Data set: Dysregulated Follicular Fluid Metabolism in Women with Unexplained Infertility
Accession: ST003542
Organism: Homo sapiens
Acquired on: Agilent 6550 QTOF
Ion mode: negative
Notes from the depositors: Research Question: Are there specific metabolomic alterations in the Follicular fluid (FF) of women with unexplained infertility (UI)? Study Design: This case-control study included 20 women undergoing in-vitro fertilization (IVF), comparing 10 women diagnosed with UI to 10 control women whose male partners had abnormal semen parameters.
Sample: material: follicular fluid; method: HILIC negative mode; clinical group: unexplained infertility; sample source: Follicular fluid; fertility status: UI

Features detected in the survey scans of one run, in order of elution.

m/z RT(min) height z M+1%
368.057 6.51 3.5e3 - -
257.818 6.55 9.2e3 - -
643.241 6.55 5.0e3 1 40
221.841 6.60 8.2e3 1 11
645.240 6.64 2.0e3 1 42
259.815 6.66 3.6e3 - -
255.821 6.71 9.1e3 - -
193.085 6.76 3.0e3 - -
184.875 6.79 1.6e3 - -
187.096 6.85 1.5e3 - -
117.018 7.02 2.1e3 - -
173.081 7.17 1.8e3 - -
194.082 7.17 1.5e3 - -
162.838 7.31 3.2e4 - -
164.835 7.33 1.0e4 - -
160.841 7.37 3.5e4 - -
221.117 7.63 1.9e3 - -
293.175 7.65 1.6e3 - -
187.096 7.77 4.2e3 1 15
158.846 8.01 2.6e3 - -
189.039 8.06 2.8e3 - -
248.973 8.20 1.4e3 - -
345.079 8.22 4.9e4 1 13
367.060 8.23 3.4e3 1 18
237.091 8.23 1.7e3 - -
172.035 8.25 8.2e3 - -
347.075 8.29 5.1e3 - -
273.826 8.58 2.8e3 - -
275.823 8.72 2.7e3 - -
286.120 8.78 1.5e3 1 28
128.034 8.88 1.7e4 - -
364.097 8.88 3.4e3 - -
129.055 8.92 9.8e3 - -
249.964 9.05 1.8e3 - -
112.985 9.23 3.9e4 - -
248.960 9.23 3.1e4 1 5
384.934 9.23 9.9e3 1 10
226.978 9.23 1.5e3 - -
378.917 9.25 5.7e3 - -
498.914 9.25 1.4e3 1 32
154.973 9.29 1.2e4 - -
204.970 9.34 6.5e3 - -
514.892 9.34 4.0e3 - -
520.908 9.36 3.4e3 1 13
362.940 9.36 2.7e3 - -
174.828 9.39 6.5e3 - -
650.867 9.41 1.7e3 - -
172.830 9.55 1.5e4 - -
168.835 9.59 1.2e4 - -
170.832 9.61 1.8e4 - -
180.983 9.61 1.4e3 - -
132.867 9.81 6.5e3 - -
176.825 9.84 2.3e3 - -
264.088 9.94 3.4e3 - -
404.127 9.99 1.0e4 1 28
263.086 10.03 2.1e4 - -
145.061 10.34 4.9e3 - -
134.865 10.57 6.7e3 - -
447.057 10.61 1.5e3 - -
620.300 10.66 1.5e3 - -
136.862 10.79 2.7e3 - -
204.989 10.88 2.2e3 - -
133.013 10.89 1.9e4 - -
172.991 10.89 2.2e3 - -
115.002 10.93 4.7e3 - -
171.832 10.93 1.8e3 - -
216.989 10.94 1.8e3 - -
341.001 10.94 1.6e3 - -
130.991 11.04 2.5e3 - -
181.049 11.08 3.0e3 - -
180.989 11.13 5.3e3 - -
173.830 11.17 1.5e3 - -
244.985 11.18 1.8e3 - -
280.982 11.20 1.5e3 - -
373.009 11.28 1.4e3 - -
230.986 11.34 3.4e3 - -
170.990 11.35 1.4e3 - -
291.004 11.47 1.7e3 - -
308.097 11.49 1.8e3 - -
169.833 11.51 1.8e3 - -
226.994 11.54 1.8e3 - -
643.242 11.54 1.7e3 - -
142.992 11.56 1.4e3 - -
291.005 11.59 1.9e3 - -
244.988 11.59 1.7e3 - -
301.049 11.64 5.3e3 - -
564.329 11.68 2.2e3 - -
150.022 11.68 2.1e3 - -
167.835 11.70 1.8e3 - -
266.988 11.70 1.7e3 - -
291.004 11.70 1.5e3 - -
341.002 11.73 1.8e3 - -
326.990 11.76 1.7e3 - -
347.221 11.82 3.2e3 1 28
154.992 11.82 1.9e3 - -
257.000 11.82 1.6e3 - -
268.992 11.86 1.7e3 - -
174.039 11.86 1.5e3 - -
116.995 11.88 3.0e3 - -
236.989 11.88 2.7e3 - -
254.987 11.88 2.7e3 1 18
228.990 11.88 1.8e3 - -
276.991 11.89 2.2e3 - -
308.997 11.93 2.3e3 - -
258.997 11.93 1.9e3 - -
244.119 11.93 1.6e3 - -
216.990 11.94 2.7e3 - -
192.989 11.96 4.3e3 1 8
358.995 11.98 1.5e3 - -
326.991 11.98 1.4e3 - -
214.992 11.98 1.4e3 - -
540.329 12.07 1.1e4 1 32
186.998 12.07 1.7e3 - -
277.081 12.08 3.2e3 1 17
174.055 12.08 1.7e3 - -
480.308 12.10 3.3e3 1 31
286.993 12.10 1.5e3 - -
306.998 12.10 1.4e3 - -
163.000 12.14 2.6e3 - -
142.993 12.14 1.4e3 - -
247.039 12.15 2.5e3 - -
204.989 12.17 4.0e3 - -
145.060 12.17 3.0e3 - -
236.092 12.17 2.1e3 - -
194.989 12.17 1.8e3 - -
273.108 12.17 1.5e3 - -
258.134 12.21 2.4e3 - -
274.995 12.24 1.7e3 - -
212.998 12.24 1.4e3 - -
336.994 12.24 1.4e3 - -
224.996 12.26 2.2e3 - -
114.055 12.26 1.5e3 - -
230.993 12.26 1.4e3 - -
309.205 12.28 2.1e3 - -
284.997 12.28 1.6e3 - -
156.101 12.28 1.4e3 - -
127.039 12.29 6.4e3 - -
216.086 12.29 3.3e3 - -
290.088 12.29 1.4e3 1 33
339.002 12.31 1.4e3 - -
333.008 12.31 1.4e3 - -
242.986 12.33 4.2e3 - -
264.994 12.33 1.5e3 - -
304.993 12.34 1.5e3 - -
283.002 12.42 1.4e3 - -
182.987 12.46 1.5e3 - -
523.296 12.47 2.8e3 1 31
239.091 12.49 5.1e3 1 18
195.101 12.54 2.3e3 1 23
541.265 12.54 1.6e3 - -
232.985 12.56 2.1e3 - -
187.004 12.57 3.6e3 - -
140.995 12.57 1.7e3 - -
453.321 12.57 1.6e3 1 37
169.833 12.62 2.0e3 - -
265.147 12.62 1.5e3 - -
261.086 12.65 7.5e3 1 15
223.000 12.65 1.4e3 - -
187.002 12.67 3.1e3 - -
447.052 12.67 2.5e3 - -
351.004 12.67 1.6e3 - -
291.005 12.67 1.5e3 - -
155.865 12.69 2.5e3 - -
282.997 12.69 1.4e3 - -
199.000 12.70 2.2e3 - -
318.999 12.70 1.4e3 - -
306.997 12.72 1.4e3 - -
311.222 12.74 8.9e3 1 25
264.991 12.75 1.8e3 - -
266.997 12.77 1.4e3 - -
164.997 12.85 1.4e3 - -
177.020 12.87 1.5e3 - -
267.070 12.87 1.4e3 - -
169.012 12.90 4.3e3 - -
190.995 12.90 1.9e3 - -
247.030 12.92 3.4e3 - -
213.013 12.92 1.7e3 - -
326.029 12.94 1.5e3 - -
223.000 12.94 1.5e3 - -
447.052 12.97 2.4e3 - -
367.156 12.99 6.6e3 1 23
247.038 13.02 3.4e3 - -
152.996 13.10 2.6e3 - -
128.997 13.11 3.1e3 - -
126.018 13.18 4.6e3 - -
144.030 13.18 3.2e3 - -
249.037 13.22 1.9e3 - -
282.993 13.22 1.4e3 - -
264.994 13.26 1.6e3 - -
232.984 13.26 1.5e3 - -
267.123 13.28 3.4e3 1 23
199.001 13.28 1.5e3 - -
291.012 13.28 1.4e3 - -
200.997 13.28 1.4e3 - -
219.844 13.29 8.6e3 - -
291.004 13.29 1.6e3 - -
109.028 13.31 1.9e3 - -
223.133 13.31 1.5e3 - -
447.048 13.33 1.8e3 - -
274.996 13.33 1.5e3 - -
